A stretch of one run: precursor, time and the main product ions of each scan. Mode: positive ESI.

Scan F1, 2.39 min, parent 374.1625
**Strong [>20%]** 356.153; 374.164
**Weak [<20%]** 101.058; 105.073; 107.051; 112.073; 123.081; 133.061; 144.101; 151.074; 152.079; 154.087; 155.054; 155.083; 163.059; 169.087; 175.063; 177.079; 181.069; 193.066; 206.085; 276.160; 320.135; 328.157; 357.157

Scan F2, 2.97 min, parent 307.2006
**Strong [>20%]** 120.082; 305.093
**Weak [<20%]** 117.071; 146.057; 147.046; 166.086; 239.018; 257.037; 263.071; 263.897; 264.074; 278.082; 291.066; 307.197

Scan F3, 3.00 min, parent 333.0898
**Strong [>20%]** 223.073; 241.085; 287.083; 289.096; 333.086
**Weak [<20%]** 131.001; 147.042; 157.064; 162.055; 169.064; 171.083; 173.097; 186.101; 195.080; 198.064; 213.093; 224.077; 226.059; 227.065; 228.073; 240.074; 242.090; 259.087; 260.089; 261.103; 269.081; 290.094; 331.184

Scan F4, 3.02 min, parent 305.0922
**Strong [>20%]** 305.093
**Weak [<20%]** 97.065; 120.082; 123.042; 137.058; 147.046; 162.064; 185.131; 211.054; 213.047; 231.047; 249.060; 259.086; 263.081; 277.099; 278.084; 285.116; 287.083

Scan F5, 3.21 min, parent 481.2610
**Strong [>20%]** 481.262
**Weak [<20%]** 120.080; 123.045; 129.104; 162.057; 202.031; 252.082; 297.078; 399.044; 423.039; 478.278; 479.171

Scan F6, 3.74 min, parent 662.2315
**Strong [>20%]** 267.102; 295.097
**Weak [<20%]** 249.091; 253.085; 268.105; 296.100; 313.107

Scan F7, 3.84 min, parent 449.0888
**Strong [>20%]** 403.082; 404.082
**Weak [<20%]** 146.064; 153.053; 225.118; 234.116; 256.094; 267.119; 307.138; 321.164; 345.094; 372.069; 385.070; 386.080; 447.261

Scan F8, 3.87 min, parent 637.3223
**Strong [>20%]** 343.165; 344.173; 637.323
**Weak [<20%]** 287.139; 305.151; 345.176; 468.245; 469.260; 470.263; 512.238

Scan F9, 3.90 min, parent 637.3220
**Strong [>20%]** 287.139; 303.134; 305.149; 333.061; 343.165; 344.172; 345.179; 637.321
**Weak [<20%]** 140.071; 148.073; 245.130; 257.133; 285.126; 288.140; 299.179; 304.135; 306.152; 321.146; 325.159; 325.199; 327.142; 329.152; 468.210; 468.255; 469.256; 470.254; 512.235; 514.205

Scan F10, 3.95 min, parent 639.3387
**Strong [>20%]** 287.137; 288.141; 305.149; 306.153; 333.063; 345.180; 470.262; 471.266; 514.254; 515.260; 639.339
**Weak [<20%]** 137.023; 208.096; 246.132; 285.124; 303.132; 304.142; 307.151; 313.119; 321.174; 327.132; 329.159; 339.136; 344.170; 346.184; 434.207; 574.276; 637.309

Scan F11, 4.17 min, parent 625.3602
**Strong [>20%]** 622.029; 623.032
**Weak [<20%]** 468.248; 477.990; 540.006; 558.017

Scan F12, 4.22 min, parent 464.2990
**Strong [>20%]** 464.299
**Weak [<20%]** 126.089; 150.094; 153.020; 169.099; 248.090; 251.118; 257.126; 273.038; 287.050; 287.133; 287.179; 292.193; 295.152; 298.138; 302.039; 303.129; 314.080; 407.077; 448.196; 461.257

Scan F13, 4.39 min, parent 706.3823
**Strong [>20%]** 706.382
**Weak [<20%]** 123.044; 209.049; 239.124; 267.116; 289.119; 329.130; 333.121; 343.167; 379.167; 382.178; 385.164; 393.180; 395.207; 411.201; 439.189; 454.199; 456.212; 471.173; 477.117; 507.273; 564.271; 565.275; 581.296; 582.298; 583.298; 644.013; 704.379

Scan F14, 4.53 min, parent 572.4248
**Strong [>20%]** 243.185; 255.185; 494.393; 555.298; 572.428
**Weak [<20%]** 123.046; 128.107; 137.059; 148.077; 179.064; 183.063; 195.102; 226.142; 239.154; 240.162; 241.171; 244.189; 254.181; 256.191; 268.158; 287.141; 313.117; 389.244; 390.249; 512.409; 541.288; 556.297; 570.449

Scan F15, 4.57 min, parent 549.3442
**Strong [>20%]** 299.175; 300.183; 549.344
**Weak [<20%]** 301.187; 424.260; 425.266; 426.271

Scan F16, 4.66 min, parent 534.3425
**Strong [>20%]** 534.343
**Weak [<20%]** 121.103; 123.039; 137.058; 175.039; 179.104; 269.077; 279.123; 305.133; 404.282; 488.336; 489.340; 490.339

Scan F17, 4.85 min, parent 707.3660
**Strong [>20%]** 582.279; 707.364
**Weak [<20%]** 150.091; 290.104; 315.091; 331.077; 343.163; 344.172; 371.168; 375.152; 379.167; 397.175; 421.171; 439.188; 440.188; 456.188; 457.193; 470.262; 521.252; 522.255; 523.265; 564.268; 583.288; 584.293; 647.351; 672.338; 689.351; 690.346

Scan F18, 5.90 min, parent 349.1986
**Strong [>20%]** 349.198
**Weak [<20%]** 123.080; 166.081; 189.043; 251.953; 291.123; 293.135; 317.170

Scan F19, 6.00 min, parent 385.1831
**Strong [>20%]** 383.184
**Weak [<20%]** 95.049; 123.081; 165.053; 195.105; 197.077; 209.081; 221.118; 237.110; 255.118; 383.124; 385.186

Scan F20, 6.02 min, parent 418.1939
**Strong [>20%]** 295.193; 299.190; 313.203; 317.199; 377.168; 395.178; 413.186
**Weak [<20%]** 105.072; 123.116; 134.941; 139.074; 152.953; 170.965; 188.971; 206.987; 253.195; 277.183; 281.177; 282.180; 296.199; 300.193; 318.206; 331.222; 359.155; 378.164; 383.338; 396.181; 397.176

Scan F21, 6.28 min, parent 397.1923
**Strong [>20%]** 397.198
**Weak [<20%]** 109.102; 123.039; 137.108; 157.018; 164.084; 173.132; 175.150; 209.078; 267.121; 395.198

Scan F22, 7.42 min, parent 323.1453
**Strong [>20%]** 186.223; 193.086; 265.109; 323.147
**Weak [<20%]** 95.084; 219.090

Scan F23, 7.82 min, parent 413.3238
**Strong [>20%]** 413.322
**Weak [<20%]** 99.042; 121.063; 123.042; 123.078; 197.079; 209.076; 223.089; 331.210

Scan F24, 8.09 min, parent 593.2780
**Strong [>20%]** 593.276
**Weak [<20%]** 90.974; 123.041; 123.081; 157.016; 197.077; 209.081; 235.128; 237.111; 239.088; 251.129; 295.145; 312.153; 434.238; 459.209; 460.230; 461.238; 463.253; 478.247; 505.232; 533.258; 534.256; 535.269; 536.269; 564.232; 565.270; 566.288; 576.269

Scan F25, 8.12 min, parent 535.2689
**Strong [>20%]** 535.270
**Weak [<20%]** 121.068; 123.041; 137.057; 151.079; 170.090; 193.082; 195.101; 223.095; 237.110; 253.103; 255.122; 277.109; 293.136; 329.154; 367.176; 533.280

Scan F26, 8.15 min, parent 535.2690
**Strong [>20%]** 535.269
**Weak [<20%]** 95.083; 123.041; 163.074; 179.069; 181.084; 183.061; 191.030; 195.101; 197.080; 207.098; 221.113; 237.107; 255.121; 279.118; 293.142; 319.147; 463.261; 476.262; 477.260; 507.261; 533.338

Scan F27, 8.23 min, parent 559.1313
**Strong [>20%]** 559.131
**Weak [<20%]** 123.081; 137.056; 151.071; 179.067; 179.106; 181.084; 183.060; 193.083; 195.098; 209.077; 223.095; 235.132; 237.114; 251.134; 263.161; 269.134; 293.169; 557.288

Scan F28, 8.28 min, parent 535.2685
**Strong [>20%]** 535.269
**Weak [<20%]** 123.041; 177.087; 181.090; 195.100; 197.078; 225.044; 237.110; 249.108; 255.116; 256.261; 271.115; 282.282; 299.054; 355.066; 420.228; 433.213; 435.220; 435.257; 436.261; 437.268; 447.219; 449.239; 507.234; 507.275; 508.247; 509.291; 533.271

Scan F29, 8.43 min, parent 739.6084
**Strong [>20%]** 381.296; 382.300
**Weak [<20%]** 137.055; 139.069; 151.072; 181.083; 195.099; 209.076; 223.098; 235.130; 237.110; 265.106; 267.120; 292.124; 295.161; 307.149; 323.144; 325.155; 335.185; 341.158; 353.157; 385.155; 385.185; 397.186; 441.204

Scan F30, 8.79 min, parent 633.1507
**Strong [>20%]** 633.151
**Weak [<20%]** 99.045; 123.041; 137.057; 165.054; 179.066; 181.083; 193.085; 196.107; 197.077; 205.087; 209.081; 211.086; 237.108; 251.129; 253.104; 255.120; 311.143; 311.181; 313.156; 317.209; 327.139; 329.156; 343.172; 355.069; 387.200; 506.142; 631.327

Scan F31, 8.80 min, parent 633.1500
**Strong [>20%]** 633.150
**Weak [<20%]** 121.062; 123.041; 137.058; 158.965; 181.083; 183.066; 195.097; 197.078; 211.093; 221.078; 223.062; 223.095; 237.109; 251.122; 255.123; 279.122; 295.149; 311.144; 325.152; 327.139; 329.157; 329.249; 345.162; 357.066; 369.193; 385.178; 631.325

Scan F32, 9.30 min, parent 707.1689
**Strong [>20%]** 707.168
**Weak [<20%]** 123.042; 132.988; 137.056; 181.082; 184.888; 193.086; 197.078; 200.952; 209.075; 223.095; 235.126; 237.106; 251.087; 251.122; 255.121; 267.119; 281.138; 309.135; 323.144; 329.159; 341.159; 355.071; 357.070; 367.174; 385.179; 423.195; 705.372

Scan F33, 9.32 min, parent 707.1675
**Strong [>20%]** 707.168
**Weak [<20%]** 121.064; 123.040; 137.056; 138.066; 179.067; 179.107; 181.084; 183.063; 193.081; 195.097; 197.077; 205.085; 210.086; 225.059; 237.108; 239.091; 269.136; 291.127; 329.159; 353.185; 356.063; 357.070; 367.180; 385.176; 385.224; 403.195; 705.386

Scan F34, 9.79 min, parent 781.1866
**Strong [>20%]** 781.188
**Weak [<20%]** 123.041; 137.057; 179.066; 181.084; 195.100; 197.077; 205.042; 207.100; 211.095; 216.927; 237.108; 251.128; 255.122; 295.151; 300.061; 311.145; 329.155; 355.071; 369.186; 381.189; 383.165; 385.180; 399.195; 409.221; 423.205; 425.208; 779.397

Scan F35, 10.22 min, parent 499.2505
**Strong [>20%]** 123.041; 137.058; 179.068; 181.083; 193.084; 195.100; 197.077; 209.078; 223.094; 235.130; 237.110; 238.111; 251.122; 253.102; 255.120; 267.122; 295.152; 309.167; 369.184; 497.276; 499.250
**Weak [<20%]** 121.062; 165.052; 179.104; 239.127; 279.121; 283.116; 309.135

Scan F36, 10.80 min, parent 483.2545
**Strong [>20%]** 121.062; 123.042; 137.056; 165.052; 177.089; 179.067; 179.102; 181.082; 193.083; 195.099; 209.076; 223.095; 235.129; 237.109; 238.111; 239.088; 251.124; 255.119; 295.151; 311.145; 351.179; 353.187; 481.243; 481.275; 483.255
**Weak [<20%]** 164.079; 253.103; 309.168

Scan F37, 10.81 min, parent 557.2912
**Strong [>20%]** 123.042; 137.057; 138.063; 158.964; 177.088; 179.068; 179.103; 181.084; 193.083; 195.100; 197.079; 209.078; 216.922; 223.095; 226.950; 235.128; 237.109; 251.127; 253.140; 255.121; 293.137; 295.152; 309.168; 311.148; 351.174; 367.207; 555.273; 557.298

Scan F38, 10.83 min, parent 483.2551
**Strong [>20%]** 121.061; 123.042; 137.057; 179.065; 181.084; 195.099; 209.080; 223.094; 235.129; 237.109; 251.126; 267.121; 293.135; 295.150; 481.238; 483.254
**Weak [<20%]** 139.073; 177.087; 193.084; 211.094; 239.091; 253.101; 255.121; 277.141; 293.171; 351.176; 353.193; 481.277

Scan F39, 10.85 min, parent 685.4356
**Strong [>20%]** 685.436
**Weak [<20%]** 123.041; 137.057; 138.065; 158.965; 181.082; 193.081; 197.080; 209.079; 211.093; 223.095; 226.950; 235.129; 237.110; 253.104; 255.119; 265.105; 267.119; 295.149; 309.130; 309.167; 313.162; 323.145; 325.161; 329.156; 369.187; 381.187; 385.181

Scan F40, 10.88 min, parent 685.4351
**Strong [>20%]** 685.435
**Weak [<20%]** 123.041; 137.057; 158.962; 179.067; 181.083; 183.063; 195.097; 197.077; 209.078; 216.921; 223.097; 226.949; 235.132; 237.108; 253.140; 255.119; 295.151; 311.146; 313.159; 323.145; 325.165; 327.142; 329.158; 341.156; 381.186; 385.181; 399.195

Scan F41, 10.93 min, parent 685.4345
**Strong [>20%]** 685.435
**Weak [<20%]** 90.975; 123.042; 137.058; 177.086; 181.083; 193.081; 197.077; 209.077; 211.092; 223.097; 226.950; 237.106; 251.122; 253.105; 255.122; 283.115; 295.154; 311.145; 323.143; 325.160; 329.155; 353.156; 367.171; 369.184; 381.185; 385.182; 397.182

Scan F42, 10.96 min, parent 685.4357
**Strong [>20%]** 685.435
**Weak [<20%]** 90.977; 123.041; 137.057; 181.082; 193.083; 195.098; 197.078; 209.077; 211.093; 223.092; 226.949; 235.128; 237.108; 251.125; 255.118; 267.120; 293.137; 295.152; 311.149; 325.162; 329.157; 337.162; 369.190; 379.173; 381.189; 385.185; 683.351

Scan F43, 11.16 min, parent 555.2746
**Strong [>20%]** 123.041; 137.057; 158.965; 179.068; 181.082; 193.083; 195.099; 197.077; 205.082; 209.077; 211.093; 216.921; 221.112; 223.093; 226.952; 235.128; 237.109; 251.089; 251.123; 253.139; 255.120; 267.120; 293.137; 295.151; 309.167; 311.147; 553.300; 555.281

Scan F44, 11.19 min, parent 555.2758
**Strong [>20%]** 121.061; 123.041; 137.057; 158.962; 179.069; 181.084; 193.084; 195.097; 197.077; 221.114; 223.094; 235.127; 237.109; 239.122; 251.122; 253.104; 255.120; 267.118; 279.119; 293.135; 295.152; 307.147; 309.164; 311.146; 351.177; 369.185; 553.292; 555.275

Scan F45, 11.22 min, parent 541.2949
**Strong [>20%]** 123.041; 137.058; 179.067; 181.084; 193.081; 195.100; 197.079; 209.077; 221.115; 223.097; 235.130; 237.109; 251.125; 255.117; 269.137; 282.280; 283.281; 293.173; 295.151; 337.159; 351.178; 353.189; 411.240; 539.282; 541.299
**Weak [<20%]** 300.308; 307.151; 309.165

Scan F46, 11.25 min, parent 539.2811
**Strong [>20%]** 282.279; 299.304
**Weak [<20%]** 123.040; 137.056; 179.067; 181.082; 193.084; 195.100; 200.952; 209.079; 221.113; 223.092; 235.128; 237.110; 251.126; 267.119; 277.139; 281.295; 283.282; 293.134; 293.172; 295.152; 349.158; 351.172; 353.191; 409.222; 537.261; 537.305

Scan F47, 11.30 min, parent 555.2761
**Strong [>20%]** 123.041; 137.056; 158.964; 165.052; 177.088; 179.068; 179.104; 181.083; 193.083; 195.099; 197.077; 209.080; 221.115; 223.092; 226.950; 235.128; 237.109; 251.127; 255.119; 279.157; 293.132; 295.153; 309.169; 311.147; 351.179; 353.192; 427.227; 553.302

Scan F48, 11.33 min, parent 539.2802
**Strong [>20%]** 123.041; 181.083; 195.096; 237.110; 282.278; 283.283; 295.150; 539.281
**Weak [<20%]** 137.057; 177.090; 179.065; 179.103; 193.085; 197.078; 200.951; 209.077; 223.093; 235.131; 251.123; 267.118; 277.138; 281.294; 299.304; 307.150; 311.149; 351.177; 353.191; 537.270

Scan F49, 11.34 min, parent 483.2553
**Strong [>20%]** 123.042; 137.057; 179.068; 181.083; 193.084; 195.099; 209.078; 221.114; 223.093; 235.130; 237.109; 251.126; 293.136; 295.152; 481.237; 481.277; 483.256
**Weak [<20%]** 177.087; 197.078; 238.113; 253.140; 255.118; 267.121; 277.139; 293.172; 311.152; 351.178; 353.193

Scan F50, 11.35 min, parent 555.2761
**Strong [>20%]** 90.977; 121.062; 123.042; 137.057; 158.963; 177.089; 179.069; 181.083; 193.082; 195.097; 197.078; 209.077; 216.924; 221.111; 223.092; 226.950; 237.109; 249.110; 251.126; 253.108; 253.142; 255.119; 267.123; 293.135; 293.172; 295.150; 311.148; 553.299

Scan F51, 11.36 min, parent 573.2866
**Strong [>20%]** 123.041; 137.057; 177.088; 179.066; 181.082; 183.063; 195.099; 197.079; 209.077; 211.093; 223.092; 237.110; 251.124; 253.142; 255.119; 267.119; 269.135; 295.152; 311.145; 325.160; 329.156; 383.203; 571.308
**Weak [<20%]** 193.083; 221.112; 237.149; 309.167; 313.160

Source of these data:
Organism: Ceratotherium simum simum
MS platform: maXis
Study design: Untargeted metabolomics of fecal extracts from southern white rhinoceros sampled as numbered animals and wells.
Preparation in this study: Fecal extracts from a standard methanol extraction; C18 reversed-phase UHPLC with positive-mode LC-MS/MS on a Bruker maXis Impact.
This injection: material: feces; method: C18 RP-UHPLC, positive mode, Bruker maXis Impact; extract: methanol
Data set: SD Zoo - TheWilds - Maxis
MassIVE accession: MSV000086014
